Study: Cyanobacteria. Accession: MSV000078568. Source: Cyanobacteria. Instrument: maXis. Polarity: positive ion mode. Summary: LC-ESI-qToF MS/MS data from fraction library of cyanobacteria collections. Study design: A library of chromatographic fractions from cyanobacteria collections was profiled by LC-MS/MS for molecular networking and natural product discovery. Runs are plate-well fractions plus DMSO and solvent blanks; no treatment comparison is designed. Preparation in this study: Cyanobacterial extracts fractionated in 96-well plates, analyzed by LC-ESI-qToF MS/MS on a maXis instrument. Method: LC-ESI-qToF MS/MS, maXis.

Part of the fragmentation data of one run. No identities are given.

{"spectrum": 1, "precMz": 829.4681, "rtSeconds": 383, "mzs": [826.3222, 748.9662, 731.5553, 715.8656, 671.5331, 620.7546, 614.6865, 585.2979, 435.1529, 333.2378, 301.1833, 282.9799, 207.1438, 135.1174], "intensities": [85, 96, 87, 84, 100, 80, 93, 82, 89, 89, 76, 85, 89, 76]}

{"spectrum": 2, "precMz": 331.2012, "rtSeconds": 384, "mzs": [329.7010, 329.1929, 328.6900, 328.1905, 306.8999, 292.2375, 291.2370, 291.1216, 282.9030, 281.3022, 280.1453, 252.2190, 251.2466, 106.9906], "intensities": [30, 22, 100, 31, 14, 15, 16, 20, 17, 17, 14, 12, 13, 14]}

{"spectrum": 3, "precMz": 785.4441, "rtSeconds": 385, "mzs": [783.4860, 782.5445, 781.5314, 743.4211, 571.1542, 528.9274, 500.1065, 416.2399, 389.2762, 336.9314, 331.2322, 288.9290, 276.9107, 243.1192], "intensities": [58, 78, 100, 88, 56, 64, 61, 56, 58, 55, 61, 56, 61, 64]}

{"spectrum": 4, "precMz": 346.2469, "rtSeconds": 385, "mzs": [326.2714, 298.9587, 281.1453, 260.3097, 218.0933, 193.0525, 130.0472, 119.0854], "intensities": [73, 80, 82, 68, 100, 91, 82, 70]}

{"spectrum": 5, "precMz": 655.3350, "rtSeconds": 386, "mzs": [653.3893, 652.4135, 648.7529, 611.3557, 525.2102, 348.2805, 347.2748, 347.2241, 346.2715, 305.1909, 303.1572, 259.0818, 233.0704, 209.1306], "intensities": [100, 20, 11, 13, 14, 11, 12, 11, 19, 13, 12, 16, 11, 11]}

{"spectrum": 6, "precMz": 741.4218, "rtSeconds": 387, "mzs": [739.5281, 737.5082, 707.9177, 699.4054, 693.4226, 662.2681, 497.8039, 473.2608, 434.8831, 434.2899, 373.2344, 326.1239, 290.1377, 169.8233], "intensities": [82, 65, 69, 100, 65, 69, 68, 83, 80, 75, 79, 70, 76, 94]}

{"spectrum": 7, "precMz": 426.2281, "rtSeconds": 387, "mzs": [424.3824, 423.7498, 423.2405, 415.2701, 408.8236, 400.7567, 385.1791, 382.6928, 353.1753, 322.2009, 311.1007, 305.1628, 288.9154, 81.0835], "intensities": [63, 71, 61, 69, 67, 67, 100, 65, 80, 61, 59, 59, 61, 64]}

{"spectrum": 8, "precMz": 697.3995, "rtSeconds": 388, "mzs": [695.4180, 694.4705, 690.1411, 622.7045, 495.2544, 389.2250, 346.2762, 302.8902, 261.2640, 226.9460, 220.9339, 200.0628, 140.1385, 135.0827], "intensities": [100, 55, 48, 43, 40, 45, 44, 45, 41, 53, 42, 45, 43, 42]}

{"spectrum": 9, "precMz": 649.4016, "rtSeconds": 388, "mzs": [618.3425, 560.8010, 560.4523, 538.8075, 381.3277, 366.2249, 347.2152, 336.1245, 287.1391, 280.1285, 262.1331, 257.2463, 186.9961, 149.0310], "intensities": [95, 77, 82, 87, 100, 80, 80, 77, 75, 80, 85, 85, 82, 88]}

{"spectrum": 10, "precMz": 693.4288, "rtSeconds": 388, "mzs": [691.4381, 690.3995, 681.2675, 676.4749, 526.2945, 434.9122, 428.0673, 399.0019, 371.1422, 272.2943, 271.1495, 220.9441, 165.0957, 133.0934], "intensities": [94, 100, 74, 72, 82, 80, 74, 89, 71, 77, 72, 80, 72, 74]}

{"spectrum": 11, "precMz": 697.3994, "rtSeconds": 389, "mzs": [695.4155, 693.4857, 655.8008, 630.3303, 573.8295, 394.2424, 392.1551, 391.2257, 358.3169, 305.9175, 262.9326, 230.1207, 215.0944, 178.1190], "intensities": [100, 70, 55, 63, 60, 73, 57, 58, 69, 63, 56, 56, 61, 77]}

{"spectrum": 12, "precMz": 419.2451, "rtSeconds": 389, "mzs": [416.2457, 391.9778, 359.1951, 319.2226, 283.1606, 271.1495, 259.1070, 240.9304, 218.9668, 214.1178, 192.1163, 187.0722, 163.1430, 160.0470], "intensities": [100, 66, 67, 66, 64, 63, 64, 84, 66, 72, 76, 72, 69, 70]}

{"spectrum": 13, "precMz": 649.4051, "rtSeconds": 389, "mzs": [638.9820, 628.8518, 625.3140, 600.3016, 585.4613, 564.1987, 509.1264, 434.8539, 425.7155, 379.1547, 362.9270, 353.3136, 205.1154, 123.0746], "intensities": [84, 80, 92, 96, 88, 80, 84, 78, 88, 78, 96, 86, 80, 100]}

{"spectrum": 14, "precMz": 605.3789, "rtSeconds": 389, "mzs": [602.3901, 602.3559, 559.6516, 559.3033, 543.9604, 480.9014, 469.2521, 346.2428, 337.6548, 331.2258, 291.1995, 226.9441, 199.1154, 189.1272], "intensities": [43, 45, 51, 46, 53, 51, 49, 83, 48, 100, 42, 44, 59, 47]}

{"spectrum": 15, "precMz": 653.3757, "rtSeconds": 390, "mzs": [651.4125, 649.4512, 638.1675, 615.1008, 564.2603, 540.8093, 539.4081, 490.2278, 479.2143, 449.1863, 366.1411, 346.2809, 332.2296, 331.2290], "intensities": [100, 58, 33, 34, 35, 38, 32, 32, 32, 38, 33, 50, 40, 39]}

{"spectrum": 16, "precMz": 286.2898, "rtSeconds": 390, "mzs": [284.3423, 284.1659, 283.8676, 273.1421, 248.2528, 239.1731, 226.2223, 220.9381, 219.9041, 190.0561, 189.1327, 189.0862, 100.9928], "intensities": [27, 100, 28, 34, 33, 26, 26, 26, 26, 26, 29, 36, 35]}

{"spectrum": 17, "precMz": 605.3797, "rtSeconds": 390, "mzs": [602.4000, 559.4305, 524.3288, 500.0618, 426.2536, 331.2165, 307.2031, 291.1898, 275.7826, 268.0913, 232.1324, 158.9638, 121.0586, 109.0981], "intensities": [93, 73, 72, 77, 75, 90, 72, 70, 90, 72, 100, 73, 82, 73]}

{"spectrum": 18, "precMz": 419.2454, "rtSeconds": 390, "mzs": [416.2438, 397.2589, 384.4698, 382.7346, 370.2802, 358.0157, 351.1066, 350.8793, 348.8842, 292.1205, 290.1241, 211.0802, 165.0548, 127.0376], "intensities": [81, 81, 79, 93, 90, 93, 90, 78, 81, 93, 81, 81, 100, 81]}

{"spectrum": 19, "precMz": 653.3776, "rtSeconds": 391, "mzs": [651.4575, 651.4128, 650.4656, 568.2756, 553.2985, 366.8687, 347.2989, 347.2162, 346.2700, 331.2223, 318.2874, 313.1783, 259.0910, 158.9663], "intensities": [84, 82, 47, 43, 68, 42, 49, 100, 45, 89, 40, 45, 40, 42]}

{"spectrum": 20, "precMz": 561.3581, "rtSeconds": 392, "mzs": [559.8540, 558.3907, 558.3444, 490.7344, 411.2612, 397.7745, 393.1882, 350.3426, 341.1630, 321.1266, 255.1028, 235.1343, 220.9499, 147.0819], "intensities": [66, 78, 70, 64, 94, 100, 67, 75, 75, 81, 77, 67, 69, 72]}

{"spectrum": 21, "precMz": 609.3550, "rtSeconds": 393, "mzs": [607.4456, 607.3824, 606.4297, 594.8586, 570.4550, 511.2075, 488.7397, 469.2461, 460.4359, 441.9033, 347.0653, 331.2222, 131.0908, 125.0627], "intensities": [72, 100, 68, 44, 44, 43, 53, 46, 42, 46, 42, 99, 43, 55]}

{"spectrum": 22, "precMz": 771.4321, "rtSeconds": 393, "mzs": [769.4549, 769.0851, 733.9467, 674.8062, 673.8760, 484.2104, 437.2474, 425.0302, 418.8868, 382.6694, 347.2248, 267.8730, 258.9053, 175.0070], "intensities": [100, 51, 52, 47, 59, 63, 53, 52, 48, 50, 52, 60, 57, 48]}

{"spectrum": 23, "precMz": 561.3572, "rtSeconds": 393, "mzs": [557.8267, 550.8321, 549.3060, 477.0561, 456.1081, 420.6970, 403.2302, 373.1920, 356.0756, 315.1499, 288.9255, 251.0163, 238.0696, 221.1482], "intensities": [85, 78, 78, 95, 95, 78, 87, 82, 87, 100, 80, 87, 80, 95]}

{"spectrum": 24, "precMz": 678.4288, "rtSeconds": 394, "mzs": [676.4655, 676.3759, 675.4683, 675.3666, 544.8520, 309.1955, 305.2504, 247.2067, 177.1132, 155.0791, 149.0990, 147.0819, 133.0858, 52.0754], "intensities": [41, 48, 100, 60, 30, 29, 43, 43, 81, 31, 35, 28, 32, 34]}

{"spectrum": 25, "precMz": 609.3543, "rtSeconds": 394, "mzs": [607.3833, 574.7352, 456.2437, 440.1854, 347.1802, 262.1047, 259.1210, 243.1189, 199.0919, 186.0888, 185.0771, 164.8758, 155.0658, 133.0918], "intensities": [100, 28, 36, 31, 32, 31, 33, 46, 43, 27, 28, 30, 36, 37]}

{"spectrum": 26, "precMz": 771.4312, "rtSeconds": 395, "mzs": [742.9601, 699.2400, 626.8870, 555.0710, 512.4316, 509.1890, 497.1422, 488.2468, 465.1615, 462.1408, 375.2525, 363.8447, 226.9510, 213.0853], "intensities": [51, 54, 51, 52, 62, 48, 59, 56, 47, 55, 54, 63, 100, 57]}

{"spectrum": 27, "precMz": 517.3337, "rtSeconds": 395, "mzs": [515.3132, 514.8120, 514.3109, 498.4898, 471.9238, 445.2011, 419.8400, 405.4346, 388.6701, 378.0046, 336.9675, 308.8478, 243.9355, 135.0063], "intensities": [100, 77, 95, 59, 68, 69, 76, 59, 58, 78, 61, 57, 74, 61]}

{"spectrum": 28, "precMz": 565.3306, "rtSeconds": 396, "mzs": [562.3989, 513.2153, 501.3924, 490.1521, 433.4313, 425.2277, 362.9303, 328.3191, 315.1318, 300.2532, 286.2424, 277.0228, 253.1042, 250.0207], "intensities": [97, 88, 73, 87, 82, 67, 100, 70, 68, 75, 68, 70, 68, 82]}

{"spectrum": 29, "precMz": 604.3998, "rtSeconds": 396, "mzs": [602.4186, 588.4057, 587.4161, 573.8765, 447.2575, 349.2852, 305.2466, 277.2215, 214.1223, 177.1084, 163.1098, 147.1155, 132.0813, 121.0607], "intensities": [51, 46, 100, 48, 35, 42, 35, 40, 35, 66, 41, 44, 35, 37]}

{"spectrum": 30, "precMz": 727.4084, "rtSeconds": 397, "mzs": [725.4302, 706.2927, 695.5458, 667.7221, 631.7339, 592.8361, 547.2416, 543.1112, 455.2412, 438.2546, 419.1819, 361.2532, 335.7049, 175.0753], "intensities": [100, 57, 56, 54, 74, 55, 50, 52, 54, 50, 54, 54, 74, 55]}

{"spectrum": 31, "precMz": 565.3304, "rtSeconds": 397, "mzs": [563.3954, 562.3962, 535.1689, 530.2822, 498.9985, 494.0856, 466.2866, 465.2372, 356.8906, 341.2401, 287.1607, 276.1526, 271.1559, 132.9908], "intensities": [57, 100, 50, 49, 49, 48, 51, 50, 47, 49, 58, 52, 58, 50]}

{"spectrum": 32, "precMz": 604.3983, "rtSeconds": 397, "mzs": [588.4133, 587.4194, 471.2497, 466.1964, 349.2706, 333.2397, 314.8848, 312.9035, 305.2479, 261.2253, 235.1037, 209.1101, 177.1138, 133.0895], "intensities": [35, 100, 34, 31, 30, 36, 32, 31, 34, 49, 35, 30, 30, 33]}

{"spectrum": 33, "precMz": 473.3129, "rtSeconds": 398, "mzs": [471.3275, 471.2943, 470.7836, 470.2875, 454.3458, 437.1888, 392.1431, 374.2304, 345.2076, 324.1395, 313.6854, 280.2382, 252.8164, 179.0842], "intensities": [23, 37, 100, 48, 22, 22, 21, 19, 22, 21, 24, 20, 21, 19]}

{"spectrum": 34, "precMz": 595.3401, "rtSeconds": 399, "mzs": [592.4246, 559.8257, 518.7302, 510.2719, 509.2722, 505.3081, 494.9486, 469.2386, 450.3678, 385.1996, 372.2123, 214.1168, 183.1024, 132.0768], "intensities": [63, 54, 52, 94, 100, 53, 53, 77, 54, 59, 55, 87, 57, 54]}

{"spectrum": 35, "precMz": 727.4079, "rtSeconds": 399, "mzs": [725.4680, 723.4908, 604.8735, 540.1429, 499.2698, 482.8451, 444.1229, 383.8379, 372.1010, 363.2378, 317.0779, 285.2437, 218.0696, 156.0793], "intensities": [75, 100, 86, 82, 84, 81, 77, 95, 95, 79, 82, 91, 77, 74]}

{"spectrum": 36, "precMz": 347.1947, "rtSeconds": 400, "mzs": [345.3165, 345.2430, 345.2061, 344.3134, 277.1719, 272.3005, 261.1782, 260.1747, 254.1119, 221.1186, 219.1373, 209.1186, 189.1216, 106.0866], "intensities": [14, 7, 45, 11, 8, 7, 15, 100, 8, 8, 15, 7, 8, 7]}

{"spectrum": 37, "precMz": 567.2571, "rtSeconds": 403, "mzs": [565.3694, 539.2525, 507.2747, 495.2617, 494.2655, 493.2590, 480.2499, 479.2486, 422.2435, 421.2390], "intensities": [100, 3, 3, 6, 15, 4, 6, 9, 12, 11]}

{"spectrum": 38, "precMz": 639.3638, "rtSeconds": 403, "mzs": [637.2418, 556.2714, 553.2812, 552.2369, 538.5065, 490.3328, 463.2362, 420.4556, 344.8664, 329.2113, 320.7484, 271.1458, 214.1234, 90.9795], "intensities": [95, 55, 100, 56, 67, 53, 59, 79, 54, 86, 56, 53, 52, 54]}

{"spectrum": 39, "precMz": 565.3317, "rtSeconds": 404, "mzs": [563.3686, 562.3991, 522.1728, 495.2694, 494.2644, 480.2534, 479.2453, 476.2575, 465.2473, 465.2386, 422.2451, 421.2340, 407.2194, 186.0882], "intensities": [43, 85, 51, 78, 100, 50, 77, 70, 47, 48, 50, 97, 50, 84]}

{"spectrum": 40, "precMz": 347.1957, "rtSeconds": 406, "mzs": [345.1990, 330.2166, 301.1762, 270.3160, 262.1499, 261.1449, 260.1754, 260.1446, 249.1452, 221.1445, 221.1137, 220.1429, 219.1343, 192.1105], "intensities": [53, 27, 65, 19, 29, 68, 31, 20, 26, 21, 31, 100, 39, 20]}

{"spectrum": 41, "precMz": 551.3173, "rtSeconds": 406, "mzs": [549.3799, 549.3422, 547.6230, 527.0015, 500.1322, 488.2333, 458.1964, 400.8835, 398.8781, 392.8721, 350.1038, 287.1386, 244.0690, 227.1207], "intensities": [50, 100, 44, 48, 45, 45, 53, 45, 40, 60, 45, 40, 50, 41]}

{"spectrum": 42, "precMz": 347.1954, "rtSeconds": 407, "mzs": [345.2042, 327.1885, 287.9486, 284.2664, 262.1517, 261.1466, 260.1766, 260.1471, 249.1485, 221.1176, 220.1426, 207.1379, 207.0749, 133.9886], "intensities": [25, 10, 11, 15, 16, 100, 36, 13, 11, 20, 31, 15, 10, 10]}

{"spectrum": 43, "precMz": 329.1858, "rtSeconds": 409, "mzs": [327.3812, 326.7493, 303.8917, 292.1646, 287.3218, 286.3147, 273.1794, 265.9127, 263.1327, 262.9294, 260.1073, 252.1082, 137.0602, 119.0821], "intensities": [55, 59, 60, 63, 55, 100, 62, 56, 72, 52, 58, 62, 64, 52]}

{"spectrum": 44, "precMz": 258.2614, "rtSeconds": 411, "mzs": [256.2606, 241.0971, 224.1993, 217.9785, 212.9140, 203.1281, 197.1882, 187.1075, 178.9938, 173.1429, 165.1647, 135.0803, 106.8835, 97.0996], "intensities": [100, 31, 23, 25, 26, 24, 27, 30, 23, 25, 23, 24, 25, 23]}

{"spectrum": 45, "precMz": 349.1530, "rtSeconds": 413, "mzs": [347.2196, 346.7612, 302.1804, 276.0997, 270.3189, 262.1505, 260.1743, 227.0399, 221.1179, 220.9291, 220.1460, 166.9956, 147.1167, 124.1497], "intensities": [100, 10, 13, 10, 13, 10, 22, 12, 26, 9, 11, 10, 10, 11]}

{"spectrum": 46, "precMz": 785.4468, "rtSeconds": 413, "mzs": [771.0447, 701.8101, 628.3176, 596.8253, 540.7903, 537.2792, 483.0329, 451.2632, 446.8358, 413.9043, 390.2814, 288.9219, 226.9519, 173.0669], "intensities": [59, 67, 63, 63, 52, 60, 56, 59, 61, 75, 60, 56, 100, 67]}

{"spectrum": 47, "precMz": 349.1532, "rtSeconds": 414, "mzs": [347.2169, 320.1038, 301.1805, 300.1660, 299.2026, 255.1312, 221.1479, 221.1152, 220.1439, 219.1302, 173.1350, 127.0779, 107.9682, 95.0846], "intensities": [100, 25, 36, 25, 29, 33, 33, 43, 25, 40, 24, 28, 28, 24]}

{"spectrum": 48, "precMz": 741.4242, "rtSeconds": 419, "mzs": [739.4917, 738.3395, 722.2881, 694.1703, 672.3721, 638.3569, 626.8809, 623.1697, 606.1796, 459.1462, 438.8581, 374.8844, 341.2872, 125.0958], "intensities": [100, 47, 46, 46, 49, 52, 56, 49, 47, 45, 45, 51, 52, 54]}

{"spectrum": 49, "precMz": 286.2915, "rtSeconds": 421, "mzs": [284.3358, 284.2912, 274.9788, 260.1124, 255.1142, 235.2704, 206.1987, 167.0051, 158.1337, 154.1331, 111.1166, 54.0464], "intensities": [67, 52, 91, 100, 61, 52, 65, 59, 61, 68, 70, 54]}

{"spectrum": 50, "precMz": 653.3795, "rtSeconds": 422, "mzs": [651.3902, 576.3843, 568.1920, 464.2372, 453.2925, 392.8864, 387.8619, 376.2485, 375.2032, 329.2063, 305.2029, 301.1768, 295.1331, 97.0795], "intensities": [86, 52, 51, 55, 48, 48, 57, 53, 58, 100, 52, 64, 63, 48]}

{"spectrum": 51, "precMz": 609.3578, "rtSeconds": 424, "mzs": [606.3098, 605.8885, 376.2984, 349.1832, 340.9296, 330.8499, 314.1209, 301.1455, 298.1144, 255.1935, 221.0759, 187.1093, 171.0667, 163.1472], "intensities": [78, 81, 71, 100, 73, 98, 81, 93, 76, 73, 73, 92, 81, 83]}

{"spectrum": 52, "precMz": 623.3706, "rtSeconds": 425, "mzs": [621.3905, 620.5526, 575.1855, 549.1769, 541.3013, 538.2224, 469.8358, 363.2851, 343.2187, 339.1976, 336.3232, 314.9220, 275.1238, 217.0763], "intensities": [100, 88, 86, 96, 90, 92, 90, 96, 86, 86, 86, 92, 90, 88]}

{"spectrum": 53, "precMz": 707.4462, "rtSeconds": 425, "mzs": [683.2800, 669.4423, 667.3639, 623.1825, 407.1812, 389.1167, 376.3045, 363.2130, 297.0743, 291.1570, 279.0588, 208.1347, 177.1288, 56.9982], "intensities": [77, 69, 69, 69, 86, 80, 83, 100, 69, 72, 70, 81, 67, 70]}

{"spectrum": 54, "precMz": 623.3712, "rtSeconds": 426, "mzs": [621.4302, 621.3937, 621.0384, 620.4383, 619.4401, 424.8923, 321.1925, 315.1722, 309.2344, 289.2562, 266.1680, 241.9617, 226.9548, 178.8331], "intensities": [93, 100, 57, 94, 61, 58, 65, 61, 54, 58, 57, 74, 61, 76]}

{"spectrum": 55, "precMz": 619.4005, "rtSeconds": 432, "mzs": [580.0302, 521.2230, 475.2559, 442.8802, 363.2890, 271.1578, 264.1264, 247.2210, 239.1041, 175.1087, 171.0627, 169.8327, 165.0948, 143.0834], "intensities": [74, 73, 72, 100, 61, 73, 66, 73, 63, 69, 70, 59, 73, 69]}

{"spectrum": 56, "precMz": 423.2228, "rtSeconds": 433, "mzs": [400.1807, 389.2344, 350.1797, 349.1795, 349.1050, 338.1614, 319.1665, 318.1861, 295.2046, 288.9255, 279.1850, 232.9259, 183.0540, 170.0505], "intensities": [11, 10, 39, 100, 9, 10, 9, 9, 10, 21, 9, 9, 10, 9]}

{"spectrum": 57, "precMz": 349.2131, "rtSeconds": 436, "mzs": [347.2148, 347.1481, 339.9085, 329.2026, 262.1472, 261.1489, 239.1191, 237.1516, 235.1434, 221.1474, 220.1440, 165.0873, 163.1114, 135.0784], "intensities": [20, 13, 9, 9, 13, 50, 9, 9, 10, 41, 100, 9, 8, 32]}

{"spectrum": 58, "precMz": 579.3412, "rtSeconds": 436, "mzs": [577.3248, 576.4086, 575.8723, 516.2054, 454.5211, 417.0572, 339.2485, 325.2669, 307.2184, 305.2127, 293.2130, 281.1198, 226.9425, 200.0980], "intensities": [60, 77, 49, 63, 46, 60, 50, 48, 65, 50, 100, 49, 54, 62]}

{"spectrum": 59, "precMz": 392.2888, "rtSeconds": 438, "mzs": [390.2945, 375.3095, 374.3036, 350.2655, 347.3135, 290.2081, 250.1768, 249.2068, 238.1758, 236.1672, 222.1797, 221.1748, 220.1660, 178.1190], "intensities": [13, 26, 50, 14, 18, 20, 32, 14, 24, 13, 23, 100, 29, 18]}

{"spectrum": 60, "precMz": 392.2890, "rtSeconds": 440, "mzs": [390.3799, 374.3026, 290.2119, 263.1819, 262.1810, 251.1798, 250.1783, 238.1814, 222.1754, 221.1750, 220.1658, 194.1141, 192.1341, 178.1197], "intensities": [29, 69, 26, 39, 60, 29, 71, 33, 31, 100, 38, 38, 40, 44]}

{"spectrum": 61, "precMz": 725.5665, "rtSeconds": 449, "mzs": [723.4482, 722.8722, 722.4924, 722.4724, 721.4445, 632.4495, 505.7873, 419.2173, 376.3063, 375.3060, 374.3029, 231.2067, 223.0620, 158.9700], "intensities": [9, 5, 5, 9, 7, 5, 7, 5, 13, 18, 100, 6, 5, 6]}

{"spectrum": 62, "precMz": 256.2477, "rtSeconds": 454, "mzs": [236.7891, 221.0517, 215.0109, 214.2297, 197.0227, 173.9752, 158.9876, 157.0166, 154.0586, 150.8988, 143.0425, 142.1206, 124.0158, 105.0800], "intensities": [84, 67, 66, 72, 89, 95, 100, 64, 93, 61, 61, 64, 63, 61]}

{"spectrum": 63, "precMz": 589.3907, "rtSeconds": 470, "mzs": [587.3171, 586.7091, 586.3207, 573.4156, 563.2404, 557.8509, 527.7798, 469.6799, 452.3812, 335.2503, 310.9159, 301.1762, 277.1768, 174.1250], "intensities": [90, 96, 96, 92, 92, 96, 84, 100, 90, 86, 84, 90, 96, 82]}

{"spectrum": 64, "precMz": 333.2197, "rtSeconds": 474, "mzs": [331.2253, 314.2016, 300.7826, 290.2169, 286.1667, 264.9901, 241.2067, 234.1633, 216.8761, 213.7641, 212.2365, 201.0930, 156.1428, 60.9151], "intensities": [100, 18, 21, 18, 24, 20, 19, 20, 18, 19, 24, 21, 20, 17]}

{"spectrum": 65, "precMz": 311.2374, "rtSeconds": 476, "mzs": [309.1220, 279.2295, 273.1180, 267.1345, 259.1172, 252.1084, 251.1177, 237.0922, 236.0939, 231.0981, 222.0942, 215.0900, 208.0993, 113.0482], "intensities": [13, 23, 19, 12, 21, 28, 100, 23, 31, 11, 11, 17, 22, 12]}

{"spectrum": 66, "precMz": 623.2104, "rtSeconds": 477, "mzs": [565.2305, 564.2260, 563.2228, 551.2596, 537.2462, 536.2401, 524.2374, 504.2276, 502.2331, 501.2296, 492.2100, 491.2069, 478.2307, 477.2261], "intensities": [10, 11, 17, 11, 45, 85, 12, 11, 11, 22, 39, 100, 13, 27]}

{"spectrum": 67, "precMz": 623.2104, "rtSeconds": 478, "mzs": [564.2330, 563.2288, 551.2614, 538.2490, 537.2432, 536.2406, 519.2382, 502.2353, 501.2293, 492.2117, 491.2061, 479.2361, 478.2336, 477.2293], "intensities": [12, 23, 8, 7, 31, 97, 14, 17, 16, 32, 100, 8, 16, 31]}

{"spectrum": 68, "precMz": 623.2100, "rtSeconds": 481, "mzs": [566.2404, 565.2454, 539.2634, 538.2555, 537.2391, 536.2410, 523.2344, 522.2536, 521.2578, 503.2462, 491.2082, 477.2273, 465.2305, 451.2150], "intensities": [31, 59, 46, 100, 34, 53, 31, 31, 44, 47, 74, 41, 45, 42]}

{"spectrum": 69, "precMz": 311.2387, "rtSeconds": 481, "mzs": [289.1241, 280.1165, 279.2329, 267.1236, 260.1232, 252.1226, 251.2372, 251.1182, 242.1109, 238.0952, 236.0965, 230.1110, 222.0930, 209.0886], "intensities": [9, 9, 31, 13, 9, 23, 13, 100, 9, 10, 21, 9, 15, 11]}

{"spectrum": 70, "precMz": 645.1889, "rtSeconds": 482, "mzs": [641.3539, 603.2471, 569.2242, 544.2260, 522.2556, 521.2485, 515.2273, 370.2431, 335.2982, 334.2437, 333.2395, 324.8938, 291.9110, 226.9515], "intensities": [10, 12, 11, 9, 13, 14, 11, 10, 9, 14, 100, 9, 10, 14]}

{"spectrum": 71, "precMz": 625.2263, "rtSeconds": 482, "mzs": [623.2476, 565.2437, 539.2579, 538.2569, 537.2459, 523.2333, 521.2526, 503.2433, 494.2629, 493.2570, 466.2354, 465.2286, 452.2166, 451.2114], "intensities": [67, 68, 45, 100, 29, 29, 42, 47, 31, 49, 54, 43, 31, 63]}

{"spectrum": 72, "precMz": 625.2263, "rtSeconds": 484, "mzs": [623.2516, 566.2475, 565.2438, 539.2606, 538.2559, 537.2469, 523.2348, 521.2547, 503.2433, 493.2558, 492.2145, 466.2345, 465.2287, 451.2127], "intensities": [54, 46, 61, 32, 100, 28, 32, 47, 33, 47, 29, 46, 37, 36]}

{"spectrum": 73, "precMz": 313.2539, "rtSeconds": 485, "mzs": [289.1299, 280.2365, 273.1209, 267.1308, 264.1229, 259.1181, 252.1206, 251.1180, 250.1087, 227.0955, 222.0970, 215.0889, 208.0828, 188.0984], "intensities": [13, 19, 20, 21, 14, 18, 19, 100, 33, 14, 12, 15, 14, 13]}

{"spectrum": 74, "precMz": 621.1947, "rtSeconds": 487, "mzs": [619.2170, 565.2471, 538.2601, 536.2412, 535.2230, 521.2509, 493.2617, 492.2113, 491.2042, 474.2445, 473.2328, 466.2329, 465.2286, 451.2084], "intensities": [59, 77, 97, 84, 39, 39, 55, 48, 100, 37, 36, 44, 53, 44]}

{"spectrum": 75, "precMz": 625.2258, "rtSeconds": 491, "mzs": [623.2483, 565.2475, 539.2524, 538.2582, 537.2484, 536.2443, 524.2404, 522.2540, 521.2476, 493.2622, 491.2097, 474.2363, 466.2410, 451.2164], "intensities": [100, 40, 26, 57, 59, 46, 40, 27, 25, 36, 38, 38, 34, 29]}

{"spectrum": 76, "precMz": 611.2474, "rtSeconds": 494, "mzs": [609.2682, 608.8297, 592.2747, 579.2601, 568.2996, 567.3000, 559.2329, 536.2643, 535.2684, 504.2442, 503.2425, 461.2397, 422.2419, 421.2440], "intensities": [100, 14, 13, 17, 18, 34, 28, 14, 30, 30, 41, 14, 13, 18]}

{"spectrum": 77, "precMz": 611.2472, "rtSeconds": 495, "mzs": [609.2715, 578.8739, 559.2277, 540.8045, 531.2300, 504.2501, 491.2152, 466.2442, 420.2446, 405.9203, 382.8412, 303.1369, 175.0344, 158.9674], "intensities": [100, 39, 37, 38, 44, 50, 43, 43, 39, 38, 40, 37, 42, 37]}

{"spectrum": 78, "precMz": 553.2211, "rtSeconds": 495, "mzs": [536.3345, 503.8065, 462.8218, 433.7181, 420.1868, 419.1829, 373.1619, 368.3500, 357.1434, 350.8463, 262.9207, 221.1374, 162.9231, 109.1013], "intensities": [64, 61, 77, 74, 53, 100, 56, 58, 55, 70, 56, 55, 61, 53]}

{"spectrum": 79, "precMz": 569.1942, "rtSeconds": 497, "mzs": [553.2399, 550.4772, 499.8973, 384.8842, 364.9396, 339.2847, 315.1578, 313.2747, 250.1165, 238.0891, 235.0988, 217.0845, 173.0865, 135.0885], "intensities": [79, 63, 66, 61, 60, 66, 72, 70, 100, 61, 66, 69, 75, 91]}

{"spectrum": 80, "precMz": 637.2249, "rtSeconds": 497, "mzs": [635.4069, 599.2245, 537.2349, 536.2412, 524.2287, 520.2455, 502.2311, 501.2288, 492.2075, 491.2062, 477.2361, 461.2308, 232.1335, 226.9498], "intensities": [27, 28, 78, 82, 37, 49, 46, 34, 42, 100, 37, 53, 27, 42]}

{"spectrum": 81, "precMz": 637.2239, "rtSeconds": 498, "mzs": [634.4462, 633.4161, 537.2593, 536.2369, 519.2472, 502.2338, 501.2221, 498.9027, 491.2132, 475.2505, 450.8206, 362.9260, 238.1538, 181.0482], "intensities": [97, 53, 68, 100, 82, 61, 59, 85, 63, 52, 50, 91, 58, 61]}

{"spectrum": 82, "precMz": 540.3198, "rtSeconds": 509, "mzs": [537.8663, 537.5742, 534.3878, 529.8547, 529.3490, 518.9940, 498.9909, 498.4880, 336.9215, 328.2054, 310.9966, 272.2135, 135.0054, 107.0350], "intensities": [51, 49, 48, 53, 100, 48, 60, 89, 70, 53, 47, 46, 58, 51]}

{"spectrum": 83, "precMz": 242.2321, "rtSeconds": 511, "mzs": [230.1130, 225.2431, 222.1361, 219.0271, 217.0379, 211.1394, 185.0470, 184.9027, 132.0508, 128.9525, 111.0787], "intensities": [60, 56, 58, 57, 50, 61, 100, 52, 45, 65, 54]}

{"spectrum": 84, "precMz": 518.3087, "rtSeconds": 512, "mzs": [516.3998, 516.3712, 515.3872, 498.1108, 480.9938, 469.1624, 322.7451, 298.1826, 279.9499, 232.1337, 220.9542, 194.1057, 175.9731, 175.9388], "intensities": [36, 36, 100, 27, 30, 30, 27, 28, 29, 26, 25, 29, 29, 29]}

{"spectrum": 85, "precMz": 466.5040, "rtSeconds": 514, "mzs": [463.3003, 447.7920, 431.1158, 411.7989, 401.1638, 395.7500, 393.2127, 377.1357, 357.1591, 347.1663, 314.8472, 267.1516, 242.2850, 110.0679], "intensities": [100, 68, 70, 74, 70, 96, 68, 88, 75, 67, 84, 67, 74, 89]}

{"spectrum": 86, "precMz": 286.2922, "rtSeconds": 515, "mzs": [284.3294, 284.2954, 269.2991, 268.2999, 266.0371, 231.9031, 226.9512, 226.1066, 220.9341, 207.1707, 190.1230, 164.0477, 163.1163, 141.1685], "intensities": [30, 100, 25, 45, 30, 26, 30, 33, 44, 25, 31, 26, 26, 31]}

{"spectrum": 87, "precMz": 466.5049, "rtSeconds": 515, "mzs": [464.5163, 463.7727, 425.3344, 268.9661], "intensities": [100, 84, 91, 88]}

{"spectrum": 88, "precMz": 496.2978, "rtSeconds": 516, "mzs": [494.5642, 493.5458, 493.3080, 486.8409, 452.2791, 430.9049, 382.8491, 373.7119, 373.2004, 363.9330, 347.0587, 305.1497, 249.1859, 158.9612], "intensities": [100, 10, 6, 6, 7, 7, 7, 8, 8, 7, 7, 7, 8, 6]}

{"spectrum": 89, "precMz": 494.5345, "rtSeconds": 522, "mzs": [492.5504, 490.2332, 452.2967, 378.8655, 360.8955, 356.9058, 355.2738, 288.9235, 260.9310, 256.8936, 243.9434, 242.2803, 226.9473, 220.9347], "intensities": [51, 43, 47, 41, 55, 53, 39, 100, 40, 38, 38, 38, 39, 47]}

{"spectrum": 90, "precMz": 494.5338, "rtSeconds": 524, "mzs": [492.5545, 472.2798, 460.7787, 430.2244, 426.0823, 419.2343, 405.7808, 302.0541, 289.9154, 288.9167, 242.2928, 226.9516, 168.0738, 151.0995], "intensities": [43, 42, 54, 53, 40, 41, 52, 45, 50, 41, 41, 100, 43, 47]}

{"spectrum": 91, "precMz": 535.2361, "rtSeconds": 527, "mzs": [533.2508, 509.2736, 508.2831, 507.2734, 506.2323, 463.2890, 462.2397, 461.2363, 448.2185, 447.2165, 436.2542, 435.2535, 434.2424, 433.2042], "intensities": [45, 22, 36, 100, 27, 18, 23, 18, 35, 51, 32, 62, 23, 35]}
